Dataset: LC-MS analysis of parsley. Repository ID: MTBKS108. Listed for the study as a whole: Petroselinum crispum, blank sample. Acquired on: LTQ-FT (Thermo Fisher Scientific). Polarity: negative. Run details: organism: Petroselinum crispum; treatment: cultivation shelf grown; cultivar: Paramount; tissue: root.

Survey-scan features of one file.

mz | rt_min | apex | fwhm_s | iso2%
763.2457 | 48.98 | 1.2e4 | 10 | -
981.2684 | 49.01 | 2.5e4 | 16 | -
1251.4037 | 49.01 | 2.1e4 | 14 | 39
593.2090 | 49.01 | 1.7e4 | 18 | -
601.2295 | 49.01 | 1.5e4 | 12 | -
575.1986 | 49.04 | 2.9e4 | 16 | -
593.1516 | 49.04 | 1.4e4 | 37 | -
667.2033 | 49.07 | 2.8e4 | 16 | -
917.2734 | 49.07 | 2.6e4 | 22 | -
769.1986 | 49.07 | 2.1e4 | 12 | -
1133.3960 | 49.07 | 1.2e4 | 10 | -
499.2401 | 49.11 | 4.5e4 | 14 | -
1077.3668 | 49.14 | 2.9e4 | 24 | -
699.2502 | 49.14 | 1.3e4 | 14 | -
685.2137 | 49.18 | 4.7e4 | 16 | -
661.2714 | 49.18 | 4.2e4 | 20 | -
577.2143 | 49.18 | 4.0e4 | 20 | -
575.2714 | 49.18 | 1.6e4 | 54 | -
614.1452 | 49.18 | 1.6e4 | 10 | -
640.1363 | 49.18 | 1.5e4 | 12 | -
699.2143 | 49.18 | 1.4e4 | 36 | -
522.1663 | 49.21 | 4.7e4 | 16 | -
492.2169 | 49.21 | 1.3e4 | 47 | -
736.1216 | 49.25 | 1.8e4 | 14 | -
487.1823 | 49.28 | 4.5e4 | 12 | -
738.2552 | 49.28 | 3.7e4 | 14 | 9
949.3876 | 49.28 | 2.0e4 | 45 | -
521.2245 | 49.28 | 1.7e4 | 17 | -
614.1811 | 49.28 | 1.4e4 | 23 | -
1075.2244 | 49.31 | 1.6e4 | 12 | -
627.2297 | 49.34 | 2.0e4 | 27 | -
1471.2907 | 49.34 | 1.5e4 | 12 | -
773.0978 | 49.34 | 1.3e4 | 19 | -
735.6432 | 49.37 | 6.4e4 | 14 | -
691.1518 | 49.37 | 4.6e4 | 19 | 32
692.1414 | 49.37 | 3.9e4 | 19 | -
1060.2186 | 49.37 | 3.1e4 | 17 | -
587.1411 | 49.37 | 2.4e4 | 17 | -
147.0313 | 49.37 | 1.9e4 | 17 | -
690.9470 | 49.37 | 1.6e4 | 12 | -
675.2677 | 49.37 | 1.6e4 | 21 | -
552.7592 | 49.37 | 1.4e4 | 21 | -
869.3238 | 49.41 | 6.1e4 | 17 | -
483.2088 | 49.41 | 1.6e4 | 13 | -
757.1234 | 49.41 | 1.3e4 | 21 | -
552.7462 | 49.41 | 1.3e4 | 19 | -
609.3132 | 49.45 | 3.4e4 | 11 | -
835.0671 | 49.45 | 1.9e4 | 21 | -
715.1732 | 49.45 | 1.7e4 | 19 | -
614.1637 | 49.45 | 1.7e4 | 37 | -
885.3391 | 49.45 | 1.6e4 | 13 | -
759.2139 | 49.49 | 3.9e4 | 13 | -
1203.3960 | 49.52 | 2.7e4 | 13 | 25
567.2087 | 49.52 | 1.3e4 | 15 | -
993.2898 | 49.56 | 1.7e4 | 23 | -
493.2292 | 49.59 | 5.4e4 | 21 | -
583.1670 | 49.59 | 4.1e4 | 17 | -
573.1254 | 49.63 | 2.9e4 | 25 | -
489.1979 | 49.63 | 1.3e4 | 25 | -
639.2294 | 49.67 | 2.1e4 | 15 | -
467.2136 | 49.67 | 1.8e4 | 15 | -
777.2247 | 49.67 | 1.8e4 | 19 | -
610.1498 | 49.67 | 1.5e4 | 79 | -
681.2184 | 49.67 | 1.2e4 | 15 | -
457.1352 | 49.70 | 2.2e4 | 17 | -
511.1825 | 49.70 | 1.4e4 | 15 | -
833.2510 | 49.70 | 1.2e4 | 17 | -
887.3178 | 49.73 | 2.6e4 | 36 | -
873.2825 | 49.73 | 1.5e4 | 12 | -
691.1878 | 49.73 | 1.4e4 | 24 | -
1133.3906 | 49.77 | 2.1e4 | 41 | -
867.3095 | 49.77 | 1.3e4 | 10 | -
665.2087 | 49.80 | 3.3e4 | 17 | -
711.2140 | 49.80 | 1.7e4 | 15 | 73
736.2453 | 49.83 | 1.4e4 | 15 | -
691.1513 | 49.87 | 6.8e4 | 32 | -
551.1410 | 49.87 | 6.5e4 | 15 | -
577.1930 | 49.87 | 4.4e4 | 13 | -
942.3486 | 49.87 | 3.6e4 | 25 | -
895.3405 | 49.87 | 1.7e4 | 19 | -
553.1566 | 49.87 | 1.7e4 | 17 | -
675.3231 | 49.87 | 1.3e4 | 15 | -
865.2931 | 49.91 | 4.9e4 | 28 | -
637.2140 | 49.95 | 6.7e4 | 18 | 8
607.1672 | 49.95 | 5.3e4 | 13 | -
503.0830 | 49.95 | 2.6e4 | 7 | -
907.3040 | 49.95 | 2.2e4 | 24 | -
670.1626 | 49.95 | 1.6e4 | 13 | -
513.1550 | 49.95 | 1.3e4 | 34 | -
1191.3591 | 49.99 | 1.4e4 | 15 | -
597.0561 | 49.99 | 1.3e4 | 22 | -
867.2912 | 50.02 | 7.3e4 | 15 | 6
941.3458 | 50.02 | 6.1e4 | 25 | -
943.3515 | 50.02 | 1.3e4 | 24 | -
552.7756 | 50.02 | 1.3e4 | 22 | -
759.1083 | 50.06 | 5.8e4 | 22 | 11
607.2974 | 50.06 | 3.4e4 | 15 | -
614.1823 | 50.06 | 1.3e4 | 36 | -
699.1779 | 50.09 | 1.9e4 | 19 | -
1081.2484 | 50.09 | 1.3e4 | 21 | -
1271.4240 | 50.09 | 1.3e4 | 15 | -
1253.2523 | 50.13 | 5.3e4 | 15 | 23
646.1413 | 50.13 | 5.1e4 | 19 | 7
580.0947 | 50.13 | 4.5e4 | 21 | -
776.1517 | 50.13 | 4.2e4 | 13 | -
626.1203 | 50.13 | 3.8e4 | 15 | -
1167.2497 | 50.13 | 3.3e4 | 19 | 23
1021.1906 | 50.13 | 3.2e4 | 15 | 16
651.1202 | 50.13 | 2.8e4 | 21 | -
953.3102 | 50.13 | 1.8e4 | 32 | -
885.1733 | 50.13 | 1.6e4 | 11 | -
541.1565 | 50.13 | 1.6e4 | 29 | -
569.2243 | 50.13 | 1.5e4 | 17 | -
860.2101 | 50.13 | 1.4e4 | 11 | -
765.1519 | 50.16 | 6.2e4 | 38 | 10
481.2293 | 50.16 | 3.8e4 | 15 | -
739.1875 | 50.16 | 1.7e4 | 13 | -
553.0758 | 50.16 | 1.3e4 | 17 | -
614.1702 | 50.16 | 1.3e4 | 36 | -
710.3078 | 50.19 | 2.9e4 | 13 | -
731.2190 | 50.19 | 1.9e4 | 17 | -
975.2432 | 50.19 | 1.8e4 | 13 | -
814.2564 | 50.19 | 1.3e4 | 17 | -
611.2558 | 50.19 | 1.3e4 | 17 | -
1071.3224 | 50.23 | 1.9e4 | 15 | -
1051.4059 | 50.23 | 1.6e4 | 13 | -
519.2449 | 50.27 | 3.0e4 | 13 | -
729.2392 | 50.27 | 2.0e4 | 15 | -
459.1507 | 50.27 | 1.3e4 | 15 | -
509.2240 | 50.30 | 3.0e4 | 17 | -
641.2449 | 50.30 | 1.2e4 | 10 | -
503.0834 | 50.34 | 7.3e4 | 29 | -
543.1720 | 50.34 | 4.8e4 | 17 | -
585.1824 | 50.34 | 4.2e4 | 15 | -
597.1826 | 50.34 | 3.5e4 | 29 | -
771.2138 | 50.34 | 3.1e4 | 15 | -
511.1823 | 50.34 | 1.8e4 | 14 | -
761.2294 | 50.40 | 5.2e4 | 14 | -
459.1871 | 50.40 | 3.3e4 | 18 | -
767.1859 | 50.40 | 2.4e4 | 18 | -
582.2490 | 50.44 | 5.5e4 | 14 | -
469.2290 | 50.44 | 3.2e4 | 12 | -
661.2712 | 50.44 | 2.4e4 | 18 | -
557.2391 | 50.44 | 1.9e4 | 18 | -
489.1977 | 50.44 | 1.6e4 | 21 | -
577.2867 | 50.47 | 2.1e4 | 27 | -
907.3041 | 50.47 | 2.0e4 | 31 | -
699.1923 | 50.50 | 1.5e4 | 19 | -
673.2137 | 50.54 | 2.3e4 | 17 | -
867.3090 | 50.54 | 2.3e4 | 15 | -
909.3195 | 50.54 | 2.0e4 | 12 | -
1011.3355 | 50.54 | 1.6e4 | 12 | -
505.1928 | 50.54 | 1.3e4 | 15 | -
435.2236 | 50.61 | 1.6e4 | 15 | -
953.3291 | 50.61 | 1.3e4 | 11 | -
451.0705 | 50.65 | 3.9e4 | 25 | -
706.2763 | 50.65 | 1.4e4 | 13 | -
869.3071 | 50.68 | 6.2e4 | 16 | 4
710.3077 | 50.68 | 3.9e4 | 13 | -
921.2827 | 50.68 | 2.4e4 | 15 | -
1015.2734 | 50.72 | 4.4e4 | 15 | -
949.2474 | 50.72 | 1.6e4 | 15 | -
815.0987 | 50.72 | 1.2e4 | 22 | -
1147.3186 | 50.72 | 1.2e4 | 14 | -
799.1736 | 50.75 | 6.3e4 | 18 | 11
626.2090 | 50.75 | 3.3e4 | 14 | -
621.1827 | 50.75 | 2.7e4 | 14 | -
1041.3478 | 50.75 | 2.3e4 | 12 | -
533.1433 | 50.75 | 2.2e4 | 14 | 46
879.2722 | 50.75 | 1.3e4 | 16 | -
1045.2851 | 50.75 | 1.3e4 | 8 | -
1047.3372 | 50.78 | 2.4e4 | 10 | -
893.3156 | 50.78 | 2.2e4 | 41 | -
761.2301 | 50.82 | 6.3e4 | 20 | 11
595.1672 | 50.82 | 3.4e4 | 16 | -
553.2506 | 50.82 | 2.3e4 | 12 | -
631.1885 | 50.82 | 1.7e4 | 16 | -
669.1965 | 50.82 | 1.5e4 | 12 | -
575.1984 | 50.82 | 1.5e4 | 18 | -
639.2296 | 50.85 | 3.4e4 | 20 | -
552.7577 | 50.85 | 1.4e4 | 20 | -
798.2625 | 50.88 | 6.8e4 | 35 | -
613.2504 | 50.88 | 6.8e4 | 18 | -
1219.3905 | 50.88 | 2.6e4 | 12 | 42
690.9294 | 50.88 | 1.6e4 | 32 | -
1319.3711 | 50.88 | 1.3e4 | 14 | -
737.2066 | 50.88 | 1.3e4 | 14 | -
675.2666 | 50.91 | 4.2e4 | 16 | -
669.2003 | 50.91 | 2.3e4 | 17 | -
777.2514 | 50.91 | 1.9e4 | 34 | -
815.1494 | 50.91 | 1.8e4 | 16 | -
552.7434 | 50.91 | 1.4e4 | 26 | -
641.2453 | 50.91 | 1.3e4 | 14 | -
770.2712 | 50.95 | 3.0e4 | 11 | -
571.1673 | 50.95 | 2.8e4 | 17 | -
705.1952 | 50.95 | 2.5e4 | 16 | 33
639.2088 | 50.95 | 2.4e4 | 17 | -
614.1757 | 50.95 | 1.8e4 | 27 | -
1105.3850 | 50.95 | 1.7e4 | 8 | -
1217.3391 | 50.95 | 1.3e4 | 32 | 44
